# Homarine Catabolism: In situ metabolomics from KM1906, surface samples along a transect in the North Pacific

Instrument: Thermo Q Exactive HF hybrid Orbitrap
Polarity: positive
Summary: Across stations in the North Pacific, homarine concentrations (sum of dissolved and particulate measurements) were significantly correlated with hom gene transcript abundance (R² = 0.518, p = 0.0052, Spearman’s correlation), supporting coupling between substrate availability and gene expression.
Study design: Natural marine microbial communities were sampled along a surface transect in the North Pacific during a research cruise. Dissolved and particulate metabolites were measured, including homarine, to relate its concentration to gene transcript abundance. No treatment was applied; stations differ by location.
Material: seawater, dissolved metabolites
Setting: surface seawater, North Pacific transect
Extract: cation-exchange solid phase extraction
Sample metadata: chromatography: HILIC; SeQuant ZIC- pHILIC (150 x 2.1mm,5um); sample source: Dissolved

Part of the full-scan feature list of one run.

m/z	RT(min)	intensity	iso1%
765.070	11.45	2.3e4	-
71.050	11.45	2.0e4	-
656.948	11.45	1.9e4	-
496.979	11.45	1.9e4	-
509.010	11.47	7.2e4	25
419.001	11.47	6.9e4	-
374.040	11.47	4.1e4	-
578.970	11.47	2.6e4	-
749.067	11.47	2.4e4	-
530.993	11.48	5.0e4	-
360.180	11.48	1.6e4	-
570.985	11.50	2.7e4	-
416.051	11.50	2.0e4	-
138.091	11.50	1.8e4	-
564.144	11.50	1.8e4	-
136.112	11.50	1.5e4	-
366.109	11.51	2.1e4	-
217.004	11.51	1.6e4	-
100.040	11.53	2.0e4	-
128.082	11.53	1.4e4	-
152.128	11.54	1.6e4	-
274.932	11.56	2.7e4	-
340.348	11.56	1.9e4	-
121.101	11.56	1.6e4	-
73.085	11.56	1.4e4	-
117.139	11.57	1.5e4	-
136.076	11.59	1.6e4	-
60.058	11.61	6.0e4	-
417.847	11.61	1.9e4	-
188.128	11.61	1.6e4	-
212.165	11.62	1.4e4	-
117.066	11.64	5.6e4	-
77.039	11.64	2.8e4	-
353.936	11.65	1.9e4	-
106.050	11.67	5.5e4	-
162.984	11.67	2.9e4	-
477.869	11.67	2.2e4	-
553.871	11.67	1.8e4	-
358.201	11.67	1.6e4	-
143.011	11.67	1.6e4	-
242.223	11.67	1.6e4	-
129.066	11.67	1.5e4	-
574.853	11.68	2.2e4	-
72.045	11.68	1.8e4	-
413.872	11.68	1.6e4	-
60.058	11.70	5.4e4	-
358.877	11.70	2.2e4	-
150.014	11.70	2.1e4	-
198.149	11.70	1.7e4	-
234.134	11.70	1.7e4	-
157.170	11.73	1.6e4	-
315.950	11.73	1.5e4	-
155.118	11.73	1.4e4	-
120.003	11.75	4.3e4	-
161.128	11.75	2.3e4	-
476.891	11.75	2.1e4	-
253.946	11.75	1.9e4	-
652.830	11.75	1.7e4	-
227.201	11.75	1.6e4	-
174.112	11.75	1.6e4	-
127.112	11.75	1.5e4	-
152.128	11.75	1.5e4	-
97.084	11.78	1.9e4	-
360.324	11.78	1.9e4	-
195.088	11.78	1.8e4	-
227.274	11.78	1.6e4	-
93.070	11.78	1.5e4	-
416.374	11.78	1.4e4	-
399.891	11.79	5.8e4	-
154.017	11.79	1.7e4	-
196.039	11.79	1.4e4	-
275.928	11.81	4.3e4	-
556.843	11.81	3.4e4	-
480.862	11.81	2.0e4	-
159.996	11.81	1.8e4	-
319.930	11.82	1.8e4	-
476.814	11.82	1.7e4	-
381.880	11.82	1.4e4	-
316.188	11.84	3.9e4	-
130.050	11.84	2.2e4	-
452.881	11.84	2.0e4	-
212.212	11.84	1.7e4	-
393.958	11.84	1.7e4	-
166.064	11.84	1.5e4	-
202.144	11.84	1.5e4	-
140.021	11.86	2.6e4	-
358.201	11.86	1.8e4	-
630.849	11.86	1.5e4	-
547.916	11.87	1.8e4	-
192.024	11.87	1.5e4	-
294.972	11.89	5.2e4	-
353.906	11.89	3.2e4	-
470.938	11.89	2.1e4	-
124.041	11.89	1.8e4	-
130.134	11.89	1.7e4	-
133.061	11.89	1.5e4	-
109.065	11.89	1.5e4	-
128.082	11.89	1.4e4	-
396.395	11.90	2.0e4	-
456.883	11.90	1.9e4	-
240.918	11.92	6.3e4	-
352.909	11.92	4.2e4	-
111.081	11.92	1.8e4	-
211.169	11.92	1.4e4	-
416.847	11.94	5.7e4	-
278.995	11.94	2.4e4	-
84.045	11.95	1.9e4	-
211.096	11.95	1.9e4	-
321.914	11.95	1.7e4	-
230.175	11.95	1.5e4	-
69.045	11.97	3.8e4	-
159.022	11.97	2.9e4	-
316.954	11.97	2.4e4	-
86.097	11.97	2.4e4	-
398.913	11.97	2.1e4	-
186.149	11.97	2.0e4	-
252.046	11.97	1.9e4	-
108.045	11.97	1.8e4	-
185.117	11.97	1.8e4	-
246.099	11.97	1.6e4	-
84.081	11.97	1.6e4	-
105.070	11.97	1.6e4	-
96.056	11.98	6.5e4	-
85.051	11.98	4.8e4	-
120.056	11.98	4.6e4	-
123.055	11.98	3.4e4	-
107.061	11.98	2.9e4	-
97.051	11.98	2.6e4	-
300.977	11.98	2.4e4	-
106.065	11.98	2.1e4	-
452.881	11.98	2.1e4	-
354.939	11.98	1.9e4	-
127.087	11.98	1.9e4	-
130.065	11.98	1.9e4	-
364.867	11.98	1.8e4	-
66.035	11.98	1.7e4	-
174.113	11.98	1.6e4	-
120.081	11.98	1.6e4	-
73.085	11.98	1.6e4	-
378.905	11.98	1.5e4	-
130.061	11.98	1.5e4	-
239.970	11.98	1.4e4	-
96.045	12.00	6.4e4	-
382.877	12.00	5.6e4	-
251.985	12.00	2.2e4	-
183.975	12.00	2.1e4	-
144.081	12.00	1.9e4	-
117.102	12.00	1.9e4	-
129.091	12.00	1.5e4	-
402.884	12.01	3.2e4	-
220.925	12.01	2.1e4	-
314.147	12.01	1.9e4	-
460.854	12.01	1.7e4	-
212.165	12.01	1.7e4	-
186.952	12.01	1.6e4	-
175.054	12.01	1.6e4	-
170.118	12.01	1.5e4	-
219.936	12.01	1.4e4	-
136.112	12.01	1.4e4	-
338.870	12.03	5.2e4	29
124.041	12.03	2.2e4	-
322.867	12.03	2.1e4	-
83.086	12.03	1.8e4	-
261.952	12.03	1.7e4	-
256.165	12.03	1.6e4	-
227.201	12.03	1.5e4	-
140.143	12.03	1.4e4	-
179.064	12.05	1.7e4	-
212.033	12.05	1.5e4	-
135.067	12.05	1.5e4	-
301.884	12.06	1.7e4	-
272.143	12.08	2.1e4	-
73.040	12.08	1.7e4	-
202.144	12.08	1.4e4	-
360.852	12.09	2.3e4	-
136.062	12.09	1.8e4	-
140.107	12.09	1.6e4	-
127.112	12.09	1.5e4	-
60.058	12.11	5.8e4	-
379.862	12.11	1.5e4	-
422.869	12.13	2.2e4	-
106.972	12.13	2.0e4	-
176.103	12.13	1.7e4	-
296.918	12.13	1.6e4	-
457.879	12.13	1.6e4	-
71.050	12.13	1.6e4	-
136.950	12.14	2.3e4	-
120.972	12.14	1.5e4	-
134.045	12.16	2.3e4	-
97.084	12.16	1.6e4	-
202.933	12.16	1.5e4	-
178.009	12.17	1.9e4	-
298.909	12.17	1.8e4	-
374.853	12.17	1.7e4	-
204.930	12.17	1.7e4	-
168.946	12.19	6.7e4	-
234.918	12.19	5.8e4	-
315.920	12.19	4.2e4	-
166.064	12.19	1.6e4	-
230.175	12.19	1.6e4	-
77.039	12.20	3.2e4	-
268.893	12.20	1.7e4	-
274.910	12.20	1.7e4	-
302.882	12.20	1.6e4	-
470.938	12.20	1.5e4	-
207.018	12.20	1.5e4	-
375.887	12.22	2.4e4	-
294.877	12.22	2.4e4	-
380.859	12.22	1.8e4	-
97.017	12.22	1.7e4	-
136.076	12.22	1.4e4	-
202.922	12.23	5.3e4	-
274.894	12.23	2.7e4	-
304.899	12.23	2.2e4	-
318.896	12.23	2.0e4	-
314.886	12.23	1.6e4	-
274.932	12.23	1.6e4	-
197.154	12.23	1.5e4	-
219.936	12.23	1.5e4	-
280.900	12.25	3.6e4	-
357.880	12.25	3.1e4	-
277.098	12.25	3.1e4	-
360.180	12.25	1.9e4	-
162.929	12.27	5.9e4	-
121.101	12.27	2.0e4	-
299.943	12.27	1.8e4	-
381.297	12.27	1.7e4	-
482.836	12.27	1.5e4	-
203.956	12.28	4.0e4	-
123.081	12.28	1.7e4	-
146.092	12.28	1.7e4	-
547.916	12.28	1.6e4	-
227.200	12.28	1.6e4	-
172.097	12.28	1.5e4	-
152.128	12.33	1.7e4	-
66.034	12.33	1.6e4	-
142.948	12.33	1.6e4	-
368.097	12.33	1.6e4	-
150.091	12.33	1.5e4	-
139.050	12.34	1.9e4	-
212.165	12.34	1.4e4	-
186.149	12.36	1.6e4	-
116.082	12.36	1.5e4	-
158.117	12.36	1.4e4	-
477.104	12.37	2.3e4	-
545.110	12.37	2.2e4	-
332.185	12.37	2.0e4	-
358.201	12.37	2.0e4	-
109.076	12.37	1.9e4	-
159.065	12.37	1.8e4	-
109.065	12.37	1.7e4	-
228.997	12.39	5.0e4	-
170.154	12.39	1.7e4	-
175.054	12.39	1.6e4	-
124.041	12.39	1.5e4	-
130.065	12.39	1.4e4	-
755.044	12.41	2.7e4	-
436.342	12.41	1.7e4	-
147.080	12.41	1.7e4	-
288.289	12.41	1.5e4	-
243.059	12.42	4.6e4	-
398.124	12.42	3.8e4	-
211.097	12.42	2.0e4	-
537.145	12.42	1.9e4	-
139.075	12.42	1.6e4	-
121.101	12.42	1.6e4	-
543.162	12.44	6.4e4	-
520.176	12.44	2.7e4	-
455.123	12.44	2.6e4	-
265.041	12.44	2.5e4	-
495.116	12.44	2.1e4	-
481.120	12.44	2.0e4	-
102.046	12.44	2.0e4	-
435.105	12.44	1.9e4	-
185.117	12.44	1.8e4	-
356.279	12.44	1.5e4	-
343.154	12.44	1.4e4	-
151.070	12.44	1.4e4	-
588.234	12.45	6.7e4	-
726.347	12.45	5.3e4	-
434.137	12.45	4.9e4	-
375.139	12.45	4.6e4	-
337.153	12.45	4.3e4	-
77.039	12.45	3.4e4	-
460.125	12.45	2.2e4	-
102.067	12.45	1.8e4	-
97.017	12.45	1.4e4	-
730.299	12.47	5.0e4	-
311.056	12.47	4.5e4	-
268.249	12.47	3.5e4	-
208.049	12.47	2.2e4	-
168.026	12.47	2.0e4	-
815.284	12.47	1.9e4	-
100.040	12.47	1.8e4	-
195.088	12.47	1.8e4	-
400.221	12.48	5.4e4	-
515.162	12.48	5.3e4	-
370.184	12.48	2.3e4	-
170.118	12.48	1.8e4	-
166.050	12.48	1.7e4	-
417.126	12.48	1.6e4	-
384.358	12.48	1.6e4	-
227.081	12.48	1.5e4	-
89.042	12.50	2.8e4	-
224.014	12.50	2.5e4	-
261.143	12.50	1.8e4	-
232.114	12.50	1.5e4	-
374.194	12.51	4.6e4	-
333.038	12.51	3.1e4	-
202.032	12.51	2.8e4	-
418.159	12.51	2.0e4	-
565.138	12.51	1.9e4	-
226.047	12.51	1.8e4	-
256.165	12.51	1.7e4	-
673.095	12.51	1.5e4	-
173.081	12.51	1.4e4	-
544.214	12.53	6.5e4	-
462.124	12.53	3.1e4	-
649.108	12.53	3.1e4	-
433.103	12.53	2.8e4	-
264.007	12.53	2.8e4	-
361.028	12.53	1.9e4	-
527.187	12.53	1.9e4	-
593.133	12.55	3.7e4	-
392.116	12.55	2.5e4	-
548.164	12.55	2.4e4	-
570.147	12.55	2.1e4	-
130.134	12.55	1.7e4	-
383.010	12.55	1.6e4	-
190.057	12.56	5.3e4	-
209.154	12.56	1.7e4	-
483.110	12.58	6.2e4	-
258.021	12.58	3.0e4	-
227.272	12.58	2.0e4	-
172.024	12.59	3.5e4	-
125.082	12.59	2.3e4	-
340.348	12.59	1.8e4	-
232.968	12.59	1.6e4	-
218.990	12.59	1.5e4	-
215.988	12.61	2.4e4	-
236.039	12.61	2.2e4	-
629.092	12.61	1.5e4	-
77.039	12.65	3.2e4	-
278.969	12.65	2.1e4	-
315.301	12.65	2.1e4	-
300.977	12.65	1.6e4	-
547.916	12.65	1.6e4	-
111.081	12.67	2.3e4	-
369.135	12.67	1.7e4	-
188.128	12.69	2.0e4	-
375.887	12.69	1.9e4	-
360.324	12.69	1.8e4	-
149.117	12.69	1.5e4	-
284.294	12.69	1.4e4	-
278.995	12.70	1.7e4	-
124.041	12.70	1.6e4	-
275.928	12.72	3.6e4	-
438.829	12.72	2.3e4	-
92.071	12.72	1.7e4	-
109.065	12.72	1.5e4	-
130.065	12.73	1.5e4	-
93.045	12.75	2.0e4	-
301.884	12.75	1.5e4	-
274.894	12.76	2.7e4	-
136.950	12.76	2.6e4	-
105.070	12.76	1.5e4	-
198.950	12.76	1.4e4	-
274.910	12.78	2.4e4	-
202.933	12.78	1.9e4	-
360.852	12.78	1.6e4	-
192.138	12.78	1.5e4	-
358.877	12.79	2.2e4	-
294.877	12.79	1.7e4	-
302.882	12.79	1.7e4	-
318.896	12.79	1.6e4	-
86.097	12.79	1.5e4	-
288.289	12.79	1.5e4	-
240.918	12.81	6.8e4	-
416.847	12.81	3.2e4	-
280.900	12.81	3.1e4	-
353.906	12.81	2.5e4	-
397.019	12.81	1.5e4	-
246.099	12.83	1.9e4	-
207.018	12.83	1.4e4	-
338.870	12.89	3.7e4	-
380.858	12.89	1.7e4	-
96.053	12.89	1.5e4	-
378.862	12.90	4.1e4	-
77.039	12.90	3.1e4	-
179.064	12.90	1.8e4	-
357.880	12.92	2.1e4	-
296.918	12.94	2.2e4	-
452.881	12.97	2.0e4	-
124.041	12.97	1.8e4	-
259.169	12.97	1.6e4	-
219.936	12.98	1.9e4	-
381.880	12.98	1.7e4	-
368.097	12.98	1.6e4	-
210.196	12.98	1.5e4	-
97.084	12.98	1.4e4	-
